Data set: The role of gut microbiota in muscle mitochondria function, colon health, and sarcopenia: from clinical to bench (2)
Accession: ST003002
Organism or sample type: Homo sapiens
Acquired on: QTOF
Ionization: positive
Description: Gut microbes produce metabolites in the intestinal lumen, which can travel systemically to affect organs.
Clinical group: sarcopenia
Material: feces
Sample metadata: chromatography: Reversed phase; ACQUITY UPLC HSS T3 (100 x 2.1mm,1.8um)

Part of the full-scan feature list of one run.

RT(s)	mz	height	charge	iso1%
521	379.281	3.0e2	-	-
522	635.251	4.7e2	-	-
522	595.347	3.8e2	-	-
522	655.347	3.0e2	-	-
522	559.279	8.9e2	-	-
522	314.269	5.5e2	-	-
523	359.258	1.5e3	-	-
523	299.237	1.4e3	-	-
523	377.268	1.3e3	-	-
523	217.195	5.1e2	-	-
523	498.256	5.1e2	-	-
523	425.341	2.7e2	-	-
523	318.205	7.3e2	-	-
524	669.389	1.1e3	1	40
524	388.259	6.7e2	-	-
524	201.055	4.1e2	-	-
524	645.386	4.0e2	-	-
525	641.357	8.2e2	-	-
525	663.340	4.3e2	-	-
525	135.044	9.8e2	-	-
525	368.162	8.3e2	-	-
525	229.142	2.9e2	-	-
526	267.231	6.6e2	-	-
526	81.070	3.5e2	-	-
526	135.117	3.5e2	-	-
526	281.247	3.4e2	-	-
527	518.321	1.0e3	-	-
527	249.221	9.3e2	-	-
527	425.221	8.5e2	-	-
527	431.238	5.4e2	-	-
527	507.223	4.1e2	-	-
527	428.195	3.6e2	-	-
527	411.360	6.2e2	-	-
527	321.239	4.1e2	-	-
527	308.124	3.8e2	-	-
527	104.108	3.6e2	-	-
528	428.301	1.5e3	-	-
528	333.243	5.6e2	-	-
528	529.889	4.6e2	-	-
528	459.345	3.3e2	-	-
